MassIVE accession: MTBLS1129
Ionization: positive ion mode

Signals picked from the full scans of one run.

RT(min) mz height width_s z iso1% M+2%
8.21 447.305 5.3e3 5 - - -
8.21 158.153 4.3e3 89 - - -
8.21 310.309 2.8e4 12 - - -
8.21 383.203 1.4e4 21 - - -
8.21 351.288 9.3e3 3 1 23 -
8.22 220.023 4.8e3 3 - - -
8.22 284.295 3.3e4 4 1 18 -
8.22 494.564 8.9e3 4 1 36 -
8.23 199.036 6.9e3 3 - - -
8.23 421.228 4.4e3 4 - - -
8.23 357.137 8.1e3 60 - - -
8.25 548.380 4.5e3 5 1 46 -
8.25 354.284 7.8e3 21 1 22 20
8.25 548.373 4.7e3 3 1 43 -
8.25 341.302 4.4e3 3 1 23 -
8.26 425.214 1.3e4 39 - - -
8.27 761.585 1.3e4 26 - - -
8.28 236.070 7.3e3 2 - - -
8.28 610.576 4.5e3 4 1 39 -
8.29 220.026 4.8e3 4 - - -
8.29 336.325 7.8e3 3 1 21 -
8.30 311.313 5.3e3 13 - - -
8.30 568.427 1.2e4 3 1 36 8
8.30 377.267 7.4e3 4 - - -
8.31 247.167 4.7e3 5 - - -
8.34 118.122 8.3e3 2 - - -
8.34 428.333 6.0e3 8 - - -
8.35 669.414 4.4e3 23 - - -
8.35 229.142 9.4e3 3 - - -
8.36 341.303 1.7e4 3 1 21 -
8.36 359.238 7.4e3 22 - - -
8.36 149.082 5.7e3 19 - - -
8.37 312.090 5.8e3 4 1 21 24
8.38 685.434 2.6e4 9 1 39 10
8.39 633.147 6.5e3 3 1 55 34
8.41 450.290 7.4e3 20 - - -
8.41 607.389 5.3e3 13 - - -
8.42 766.568 7.9e3 24 - - -
8.42 428.335 5.3e3 15 - - -
8.42 522.596 1.2e4 4 1 35 -
8.43 118.122 8.2e3 8 - - -
8.43 220.023 5.5e3 7 - - -
8.44 708.506 3.4e4 13 1 40 9
8.44 236.070 6.8e3 6 - - -
8.45 776.582 4.8e3 4 - - -
8.46 732.557 1.4e4 5 1 39 17
8.46 737.511 5.0e3 3 1 48 -
8.47 567.377 1.2e4 3 1 29 9
8.48 693.489 8.9e3 4 1 41 -
8.48 688.533 1.8e4 4 1 39 9
8.48 354.283 5.7e3 22 - - -
8.50 644.506 2.0e4 4 1 36 9
8.50 649.463 1.5e4 4 1 39 9
8.51 284.296 2.8e4 2 - - -
8.51 209.201 2.1e4 2 - - -
8.51 312.328 1.2e4 2 - - -
8.51 316.932 8.8e3 3 - - -
8.51 241.883 8.2e3 3 - - -
8.51 715.152 4.3e3 3 1 56 -
8.52 605.436 3.0e4 3 1 32 -
8.52 600.481 2.2e4 3 1 32 7
8.52 556.456 1.9e4 3 1 32 7
8.52 229.142 1.0e4 5 - - -
8.52 584.486 6.9e3 3 1 33 -
8.52 427.304 6.7e3 58 - - -
8.52 247.167 5.2e3 14 1 18 -
8.52 248.055 4.7e3 3 - - -
8.52 832.577 4.4e3 13 - - -
8.52 473.361 1.2e4 4 1 26 -
8.52 512.428 6.6e3 4 1 36 -
8.52 540.459 6.5e3 4 1 36 -
8.53 517.385 2.6e4 4 1 30 6
8.53 261.130 9.6e3 67 1 11 -
8.53 229.139 1.0e4 13 - - -
8.54 447.344 1.8e4 5 1 22 -
8.56 665.466 4.3e3 3 - - -
8.56 217.104 1.0e4 49 - - -
8.56 220.023 5.6e3 3 - - -
8.56 165.112 4.4e3 125 - - -
8.58 217.107 9.4e3 3 - - -
8.59 429.237 7.3e3 3 1 32 15
8.59 413.474 2.5e4 3 1 6 -
8.59 149.023 1.5e4 3 - - -
8.59 429.241 7.3e3 3 1 32 15
8.59 236.070 5.8e3 2 - - -
8.60 121.028 4.3e3 3 - - -
8.62 229.139 8.8e3 3 - - -
8.62 359.236 6.0e3 7 - - -
8.62 785.583 1.3e4 17 - - -
8.62 261.130 8.9e3 5 - - -
8.64 236.070 5.4e3 10 - - -
8.64 550.626 7.2e3 5 1 41 9
8.64 401.339 4.6e3 3 - - -
8.66 234.040 2.1e4 62 - - -
8.66 459.300 9.2e3 3 - - -
8.67 220.026 6.1e3 5 - - -
8.69 759.569 2.0e4 45 - - -
8.69 236.073 4.9e3 3 - - -
8.70 261.133 7.5e3 2 - - -
8.72 220.023 5.9e3 15 1 15 -
8.73 359.241 4.4e3 31 1 20 -
8.74 229.139 8.2e3 6 - - -
8.75 321.313 5.5e3 3 - - -
8.76 149.083 4.7e3 16 - - -
8.77 217.104 7.9e3 4 - - -
8.81 229.139 7.3e3 2 - - -
8.82 261.130 7.1e3 16 - - -
8.83 312.326 1.3e4 4 - - -
8.83 217.107 7.7e3 3 - - -
8.85 229.142 7.0e3 9 - - -
8.85 441.296 6.2e3 7 1 27 -
8.87 560.502 5.5e3 8 1 44 -
8.87 520.507 1.0e4 8 1 39 10
8.96 229.139 5.8e3 4 - - -
8.97 220.026 5.3e3 18 1 13 -
9.00 312.327 1.3e4 2 1 24 -
9.00 167.993 7.0e3 2 - - -
9.02 147.931 1.8e4 70 - - -
9.02 783.568 4.7e3 13 - - -
9.03 220.023 5.0e3 4 - - -
9.03 806.562 4.7e3 26 - - -
9.05 149.931 1.7e4 73 - - -
9.19 229.142 6.3e3 4 - - -
9.22 229.139 5.8e3 10 - - -
9.26 784.582 7.8e3 23 - - -
9.26 220.026 5.1e3 3 - - -
9.30 220.023 4.8e3 3 1 16 -
9.44 429.372 2.3e4 3 1 27 -
9.50 209.201 1.8e4 1 - - -
9.50 338.344 1.2e4 2 1 7 -
9.50 141.000 1.1e4 2 - - -
9.50 312.328 1.0e4 2 - - -
9.50 167.992 6.3e3 1 - - -
9.51 782.562 6.3e3 15 - - -
9.51 359.237 4.8e3 6 - - -
9.52 229.139 8.6e3 38 - - -
9.54 261.130 9.1e3 35 - - -
9.56 220.023 5.4e3 26 - - -
9.65 236.070 4.4e3 5 - - -
9.72 532.385 6.2e3 32 - - -
9.73 429.370 4.4e3 6 1 40 -
9.84 532.388 5.3e3 2 - - -
9.87 261.130 9.6e3 12 - - -
9.87 416.364 8.0e3 6 1 29 6
9.90 359.241 4.3e3 28 - - -
9.91 229.142 7.8e3 3 - - -
10.00 216.920 2.2e4 1 - - -
10.00 209.201 1.8e4 2 - - -
10.00 312.329 1.1e4 2 - - -
10.00 338.341 1.1e4 1 - - -
10.00 141.000 8.9e3 1 - - -
10.00 280.096 5.8e3 2 - - -
10.01 279.092 1.1e4 36 - - -
10.01 780.548 9.0e3 27 1 41 -
10.01 236.070 6.5e3 6 - - -
10.01 361.233 5.6e3 55 - - -
10.01 149.082 5.3e3 99 - - -
10.01 123.091 1.4e4 144 - - -
10.01 359.240 5.8e3 28 - - -
10.02 220.023 5.7e3 14 1 15 -
10.07 229.139 9.2e3 22 - - -
10.07 236.073 5.2e3 2 - - -
10.13 236.073 5.4e3 5 1 12 -
10.14 558.484 7.2e3 5 - - -
10.14 137.107 4.6e3 111 - - -
10.14 518.493 4.5e3 5 1 35 11
10.17 220.023 5.5e3 9 - - -
10.18 532.387 5.3e3 2 - - -
10.18 124.201 4.8e3 69 - - -
10.19 532.381 5.8e3 28 - - -
10.20 236.070 5.9e3 8 - - -
10.22 217.104 1.2e4 62 - - -
10.22 125.084 2.3e4 140 - - -
10.23 488.356 4.8e3 25 - - -
10.26 185.111 6.5e3 3 - - -
10.29 226.952 4.9e3 11 - - -
10.29 236.073 5.1e3 2 - - -
10.40 236.070 5.8e3 4 - - -
10.40 229.139 7.5e3 6 - - -
10.50 310.310 9.9e3 2 - - -
10.50 141.000 9.2e3 2 - - -
10.50 316.932 6.7e3 3 - - -
10.50 370.349 5.1e3 2 - - -
10.51 111.091 1.5e4 6 1 11 -
10.51 150.102 7.8e3 8 - - -
10.52 109.075 6.3e3 147 - - -
10.53 97.076 9.4e3 5 - - -
10.55 136.020 5.2e3 70 - - -
10.56 102.128 2.3e4 6 1 8 -
10.56 279.092 9.2e3 2 - - -
10.56 234.040 7.5e3 4 - - -
10.57 359.239 1.8e4 3 1 18 -
10.57 229.142 1.2e4 3 - - -
10.57 437.191 6.4e3 4 - - -
10.58 147.104 3.4e4 2 - - -
10.58 106.059 2.5e4 1 1 8 -
10.58 361.235 2.1e4 3 - - -
10.58 359.243 1.7e4 3 1 19 -
10.58 217.104 1.5e4 4 - - -
10.58 121.966 1.2e4 2 - - -
10.58 149.931 1.2e4 2 - - -
10.58 185.114 9.8e3 4 - - -
10.58 301.074 7.3e3 3 1 21 -
10.58 425.214 7.2e3 2 1 22 -
10.58 326.875 6.5e3 3 - - -
10.58 254.141 5.5e3 3 - - -
10.58 191.127 4.8e3 7 - - -
10.58 165.114 3.4e4 2 - - -
10.58 158.964 3.1e4 3 - - -
10.58 125.086 2.8e4 6 - - -
10.58 669.417 2.4e4 2 1 29 -
10.58 166.107 1.6e4 5 - - -
10.58 148.086 1.3e4 3 - - -
10.58 463.219 1.0e4 2 - - -
10.58 138.102 1.0e4 141 - - -
10.58 587.460 1.0e4 2 - - -
10.58 713.444 1.0e4 2 - - -
10.58 218.148 7.7e3 1 - - -
10.58 204.123 6.5e3 2 - - -
10.58 447.902 6.0e3 3 - - -
10.58 177.113 4.7e3 7 - - -
10.59 576.409 1.1e4 3 - - -
10.59 620.438 9.1e3 2 1 24 -
10.59 532.381 8.7e3 4 - - -
10.59 110.071 7.9e3 149 - - -
10.59 162.103 6.1e3 6 - - -
10.59 207.124 5.7e3 2 - - -
10.59 610.183 5.4e3 3 1 45 -
10.59 793.554 2.9e4 1 - - -
10.59 723.494 2.4e4 2 - - -
10.59 393.210 1.9e4 2 - - -
10.59 896.540 1.7e4 2 - - -
10.59 437.234 1.6e4 2 - - -
10.59 741.532 1.6e4 1 - - -
10.59 854.561 1.1e4 2 - - -
10.60 802.539 3.2e4 2 - - -
10.60 721.476 2.8e4 2 1 36 -
10.60 823.533 1.7e4 2 - - -
10.60 826.559 1.7e4 2 - - -
10.60 858.589 1.3e4 2 - - -
10.60 783.067 1.3e4 1 - - -
10.60 749.512 8.8e3 2 - - -
10.60 810.887 7.5e3 1 - - -
10.60 821.521 7.2e3 1 - - -
10.60 866.510 6.9e3 2 - - -
10.60 745.480 6.0e3 1 - - -
10.60 859.611 5.6e3 1 - - -
10.60 836.612 3.4e4 2 1 38 -
10.60 752.553 3.2e4 2 - - -
10.60 198.940 3.2e4 2 - - -
10.60 400.769 2.9e4 2 - - -
10.60 764.546 2.7e4 2 1 50 -
10.60 773.609 2.5e4 2 - - -
10.60 494.810 2.4e4 1 - - -
10.60 784.866 2.3e4 1 - - -
10.60 797.512 2.2e4 2 - - -
10.60 414.282 2.0e4 2 - - -
10.60 385.901 1.8e4 1 - - -
10.60 718.572 1.6e4 2 - - -
10.60 750.042 1.5e4 1 - - -
10.60 477.761 1.4e4 2 - - -
10.60 328.899 1.4e4 2 - - -
10.60 805.076 1.4e4 1 1 77 -
10.60 364.258 1.3e4 2 - - -
10.60 362.884 1.3e4 1 - - -
10.60 894.538 1.2e4 2 1 50 -
10.60 218.911 1.2e4 2 - - -
10.60 360.222 1.1e4 2 - - -
10.60 423.771 8.9e3 2 - - -
10.60 240.965 8.9e3 2 - - -
10.60 544.336 8.7e3 2 - - -
10.60 794.073 8.6e3 2 - - -
10.60 972.472 8.6e3 1 - - -
10.60 423.265 6.8e3 1 - - -
10.60 520.339 6.3e3 1 - - -
10.60 475.740 6.0e3 2 - - -
10.60 890.517 4.6e3 1 - - -
10.61 464.747 3.3e4 2 2 52 -
10.61 321.210 3.1e4 2 1 20 -
10.61 392.778 2.8e4 2 - - -
10.61 343.194 2.5e4 2 - - -
10.61 426.318 2.4e4 2 1 27 -
10.61 404.785 2.3e4 2 2 36 -
10.61 337.203 2.1e4 2 - - -
10.61 385.753 2.0e4 2 2 34 -
10.61 392.285 2.0e4 2 - - -
10.61 362.238 2.0e4 2 - - -
10.61 731.600 2.0e4 2 - - -
10.61 391.270 1.9e4 2 - - -
10.61 689.563 1.8e4 2 1 42 -
10.61 403.782 1.8e4 3 - - -
10.61 735.581 1.8e4 2 - - -
10.61 605.548 1.8e4 3 - - -
10.61 797.623 1.7e4 2 - - -
10.61 476.747 1.7e4 2 - - -
10.61 577.517 1.5e4 3 1 37 -
10.61 476.308 1.5e4 3 - - -
10.61 380.270 1.5e4 2 - - -
10.61 395.758 1.4e4 2 - - -
10.61 804.057 1.4e4 1 - - -
10.61 381.742 1.3e4 2 2 44 -
10.61 143.981 1.3e4 2 - - -
10.61 753.538 1.2e4 2 - - -
10.61 339.219 1.2e4 1 - - -
10.61 386.761 1.2e4 2 - - -
10.61 361.272 1.1e4 2 - - -
10.61 331.841 1.1e4 2 - - -
10.61 729.585 1.1e4 2 - - -
10.61 336.219 1.0e4 2 - - -
10.61 473.723 1.0e4 2 - - -
10.61 477.255 1.0e4 2 - - -
10.61 529.724 1.0e4 1 - - -
10.61 461.803 1.0e4 1 - - -
10.61 385.282 9.9e3 2 - - -
10.61 775.619 9.6e3 2 - - -
10.61 548.409 9.3e3 3 - - -
10.61 346.256 8.9e3 1 - - -
10.61 702.550 8.7e3 2 - - -
10.61 492.346 8.6e3 2 - - -
10.61 490.818 8.5e3 3 - - -
10.61 822.639 8.4e3 3 - - -
10.61 728.560 8.4e3 3 - - -
10.61 303.215 8.3e3 2 - - -
10.61 456.761 8.1e3 2 - - -
10.61 294.167 7.9e3 2 - - -
10.61 856.562 7.8e3 2 - - -
10.61 343.789 7.5e3 2 - - -
10.61 478.764 7.5e3 2 - - -
10.61 473.231 7.2e3 2 - - -
10.61 599.500 7.2e3 3 - - -
10.61 384.283 6.7e3 2 - - -
10.61 408.787 6.5e3 2 - - -
10.61 475.218 6.2e3 2 - - -
10.61 398.971 5.6e3 1 - - -
10.61 247.891 2.6e4 2 - - -
10.61 100.956 2.1e4 3 - - -
10.61 575.504 1.9e4 3 1 37 -
10.61 391.277 1.5e4 2 - - -
10.61 394.750 1.4e4 2 - - -
10.61 335.162 1.1e4 2 - - -
10.61 248.900 1.0e4 8 - - -
10.61 702.538 9.9e3 2 - - -
10.61 601.519 9.5e3 3 - - -
10.61 347.817 9.4e3 13 - - -
10.61 471.721 9.2e3 2 - - -
10.61 265.900 8.5e3 7 - - -
10.61 625.513 7.4e3 2 - - -
10.61 421.225 6.4e3 1 - - -
10.61 484.726 6.3e3 2 - - -
10.61 492.230 6.0e3 2 - - -
10.61 801.680 4.9e3 1 - - -
10.61 489.224 4.8e3 2 - - -
10.62 603.532 1.6e4 3 1 42 -
10.62 299.887 1.1e4 4 - - -
10.62 463.260 9.7e3 3 - - -
10.62 303.884 8.1e3 7 - - -
10.62 481.225 7.8e3 2 - - -
10.62 629.540 6.9e3 3 - - -
10.62 925.498 6.5e3 4 1 67 -
10.62 408.256 6.3e3 2 - - -
10.62 480.723 5.5e3 3 - - -
10.62 177.955 4.9e3 4 - - -
10.62 165.987 3.3e4 4 - - -
10.62 627.533 2.1e4 3 1 43 -
10.62 163.990 2.0e4 3 - - -
10.62 124.957 1.6e4 4 - - -
10.62 167.985 1.0e4 2 - - -
10.62 407.249 6.5e3 2 - - -
10.62 173.928 5.9e3 11 - - -
10.62 108.961 5.8e3 7 - - -
10.63 369.350 1.8e4 3 1 30 -
10.63 943.389 1.7e4 1 1 48 -
10.63 99.512 9.7e3 5 - - -
10.63 279.092 7.2e3 10 - - -
10.63 243.919 5.6e3 4 - - -
10.63 100.510 4.7e3 5 - - -
10.63 204.888 4.3e3 3 - - -
10.63 225.911 2.9e4 3 1 19 -
10.63 241.884 2.7e4 3 - - -
10.63 174.954 2.5e4 3 - - -
10.63 90.507 2.4e4 5 - - -
10.63 126.970 1.2e4 3 - - -
10.63 197.918 1.0e4 2 - - -
10.63 91.505 1.0e4 5 - - -
10.63 176.952 8.1e3 1 - - -
10.63 117.958 6.4e3 6 - - -
10.63 189.113 4.5e3 4 - - -
10.63 213.888 4.5e3 2 - - -
10.64 131.930 2.8e4 3 - - -
10.64 184.002 1.9e4 10 - - -
10.64 115.963 1.9e4 6 - - -
10.64 118.065 1.3e4 10 1 11 -
10.64 133.927 1.3e4 3 - - -
10.64 186.956 9.6e3 7 - - -
10.64 163.098 9.3e3 8 - - -
10.64 156.986 7.4e3 7 - - -
10.64 149.082 7.1e3 5 - - -
10.64 237.862 6.8e3 2 - - -
10.64 201.974 5.3e3 5 - - -
10.64 296.859 5.0e3 2 - - -
